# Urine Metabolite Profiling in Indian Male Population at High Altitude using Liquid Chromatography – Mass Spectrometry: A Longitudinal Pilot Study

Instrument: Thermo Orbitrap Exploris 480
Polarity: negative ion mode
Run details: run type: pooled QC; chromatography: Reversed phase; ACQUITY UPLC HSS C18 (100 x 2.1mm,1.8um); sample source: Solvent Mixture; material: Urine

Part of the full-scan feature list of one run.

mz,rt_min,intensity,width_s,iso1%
265.118,5.69,2.2e6,5,-
441.175,5.69,1.9e6,10,-
221.045,5.69,1.8e6,4,-
299.070,5.69,1.8e6,4,-
321.094,5.69,1.6e6,4,-
590.154,5.70,7.3e6,5,-
375.074,5.70,6.7e6,5,-
383.043,5.70,5.5e6,6,18
457.170,5.70,4.9e6,6,-
130.087,5.70,3.9e6,7,-
207.065,5.70,3.4e6,5,-
499.137,5.70,3.4e6,4,-
325.139,5.70,3.0e6,5,-
665.174,5.70,2.4e6,5,-
781.311,5.70,2.4e6,6,36
205.107,5.70,1.9e6,5,-
317.033,5.70,1.7e6,6,-
605.234,5.72,1.2e7,4,35
251.012,5.72,1.0e7,6,13
213.005,5.72,7.8e6,8,-
113.061,5.72,7.6e6,5,-
506.122,5.72,4.6e6,6,-
274.111,5.72,4.3e6,4,-
220.061,5.72,3.6e6,4,-
391.079,5.72,3.5e6,5,-
598.250,5.72,2.8e6,3,-
270.007,5.72,2.6e6,5,-
391.123,5.72,2.3e6,11,-
215.128,5.72,2.1e6,6,-
199.097,5.74,7.2e6,11,-
203.092,5.74,6.6e6,3,-
230.012,5.74,6.4e6,6,-
706.281,5.74,6.2e6,4,-
255.086,5.74,6.2e6,5,-
704.301,5.74,4.0e6,4,-
616.168,5.74,3.7e6,8,30
109.029,5.74,3.4e6,11,-
218.045,5.74,3.3e6,5,-
491.212,5.74,2.5e6,5,-
240.050,5.74,1.9e6,4,-
389.180,5.74,1.9e6,27,-
805.347,5.74,1.7e6,7,-
135.008,5.74,1.7e6,9,-
277.883,5.74,1.6e6,7,-
151.040,5.76,1.4e7,3,13
512.212,5.76,5.3e6,4,-
328.103,5.76,4.8e6,4,-
240.980,5.76,3.9e6,5,-
337.092,5.76,3.1e6,8,-
566.143,5.76,3.0e6,3,-
311.076,5.76,2.5e6,6,-
807.327,5.76,2.0e6,7,31
306.137,5.76,1.7e6,11,-
107.050,5.77,1.2e7,5,-
367.102,5.77,9.3e6,5,21
334.092,5.77,9.3e6,4,-
206.045,5.77,8.0e6,5,-
415.123,5.77,7.9e6,5,19
399.164,5.77,7.5e6,7,-
322.092,5.77,5.0e6,4,-
230.102,5.77,4.6e6,4,-
367.066,5.77,4.6e6,4,-
331.102,5.77,3.1e6,5,-
164.071,5.77,3.0e6,5,-
667.189,5.77,2.6e6,5,-
558.163,5.77,2.1e6,7,-
212.092,5.77,2.1e6,4,-
202.995,5.77,2.0e6,11,-
393.139,5.77,1.9e6,15,-
202.995,5.77,1.8e6,8,-
548.215,5.79,1.4e7,5,27
227.996,5.79,1.4e7,7,8
369.081,5.79,1.3e7,9,-
204.997,5.79,1.1e7,13,-
343.138,5.79,7.1e6,19,22
399.128,5.79,5.8e6,12,14
318.064,5.79,2.6e6,4,-
338.087,5.79,2.5e6,5,-
316.139,5.79,2.2e6,4,-
418.152,5.79,2.1e6,5,-
239.059,5.79,1.7e6,5,-
193.035,5.81,8.9e6,5,10
213.076,5.81,5.8e6,7,-
246.097,5.81,4.3e6,4,-
572.142,5.81,3.0e6,6,34
229.107,5.81,2.8e6,17,-
228.087,5.81,2.5e6,5,-
353.086,5.81,2.3e6,8,-
301.139,5.81,1.7e6,6,-
278.106,5.82,9.0e6,5,17
603.275,5.82,8.0e6,4,-
306.101,5.82,4.8e6,14,-
391.033,5.82,4.8e6,9,16
719.275,5.82,4.1e6,4,-
615.275,5.82,3.8e6,4,-
262.075,5.82,3.7e6,4,-
325.092,5.82,3.6e6,6,-
731.275,5.82,3.4e6,5,37
729.222,5.82,2.4e6,5,-
487.276,5.82,2.4e6,4,-
475.144,5.82,2.1e6,6,-
248.095,5.82,1.7e6,6,-
223.097,5.82,1.7e6,16,-
261.043,5.84,6.9e6,6,-
575.142,5.84,6.7e6,7,26
385.113,5.84,5.1e6,4,-
405.211,5.84,4.9e6,5,-
303.108,5.84,2.9e6,5,-
763.301,5.84,2.3e6,6,-
302.106,5.84,1.8e6,4,-
318.101,5.84,1.7e6,9,-
369.118,5.86,7.3e6,6,22
299.076,5.86,5.8e6,5,-
332.116,5.86,5.4e6,11,-
230.996,5.86,5.2e6,7,-
402.147,5.86,3.2e6,17,-
231.032,5.86,2.0e6,8,-
199.804,5.87,1.1e7,28,-
275.058,5.87,9.7e6,10,10
461.201,5.87,4.8e6,5,22
229.017,5.87,3.9e6,7,-
311.160,5.87,3.6e6,5,-
387.165,5.87,3.6e6,5,-
548.234,5.87,3.5e6,4,-
203.005,5.87,3.2e6,10,-
377.180,5.87,3.1e6,27,-
254.996,5.87,2.6e6,8,-
385.149,5.87,1.7e6,20,-
231.086,5.87,1.6e6,4,-
325.139,5.87,1.6e6,4,-
347.133,5.89,1.4e7,6,14
327.107,5.89,9.1e6,5,-
285.133,5.89,8.2e6,5,17
279.098,5.89,8.1e6,5,-
417.175,5.89,7.2e6,5,20
471.185,5.89,5.7e6,5,-
419.154,5.89,4.9e6,10,27
139.112,5.89,3.9e6,4,-
162.022,5.89,3.7e6,7,-
113.061,5.89,3.4e6,6,-
237.089,5.89,3.3e6,4,-
299.113,5.89,3.0e6,6,-
346.095,5.89,2.8e6,5,-
157.123,5.89,2.8e6,5,-
242.102,5.89,2.6e6,4,-
375.165,5.89,2.6e6,32,-
446.220,5.89,2.5e6,4,-
183.102,5.89,2.4e6,8,-
273.133,5.89,2.1e6,14,-
245.102,5.89,2.1e6,6,-
437.202,5.89,2.0e6,5,-
280.082,5.89,1.8e6,4,-
244.118,5.89,1.8e6,6,-
359.097,5.89,1.6e6,7,-
236.092,5.91,7.1e6,5,-
172.097,5.91,6.2e6,6,-
451.099,5.91,4.0e6,5,-
430.189,5.91,3.9e6,4,-
215.128,5.91,3.7e6,6,-
303.144,5.91,3.3e6,5,-
331.139,5.91,2.9e6,17,-
155.107,5.91,1.9e6,5,-
447.222,5.91,1.7e6,14,-
257.012,5.92,6.5e6,7,15
397.112,5.92,6.1e6,5,-
444.204,5.92,4.9e6,4,-
391.160,5.92,3.9e6,19,-
195.102,5.92,3.3e6,7,-
320.116,5.92,3.2e6,4,-
387.092,5.92,2.3e6,5,-
130.087,5.92,1.9e6,4,-
243.086,5.92,1.9e6,6,-
339.107,5.92,1.8e6,6,-
175.097,5.92,1.7e6,8,-
436.218,5.94,9.9e6,5,-
383.043,5.94,8.5e6,5,19
245.138,5.94,6.6e6,8,10
212.092,5.94,5.9e6,4,-
230.102,5.94,5.1e6,5,-
295.129,5.94,4.5e6,4,-
146.045,5.94,4.1e6,5,-
614.208,5.94,3.8e6,4,-
335.170,5.94,3.3e6,4,-
157.086,5.94,2.6e6,7,-
431.165,5.94,1.7e6,7,-
275.022,5.96,7.4e6,6,16
355.066,5.96,6.7e6,5,-
593.106,5.96,6.5e6,5,-
615.181,5.96,4.7e6,4,-
197.081,5.96,2.6e6,8,-
386.063,5.96,2.5e6,6,-
303.097,5.96,2.1e6,5,-
710.228,5.96,1.6e6,6,-
349.149,5.97,9.8e6,5,17
275.113,5.97,6.3e6,4,-
393.175,5.97,5.2e6,6,18
429.081,5.97,4.5e6,4,26
321.108,5.97,4.0e6,5,-
246.991,5.97,4.0e6,9,-
438.085,5.97,3.3e6,4,-
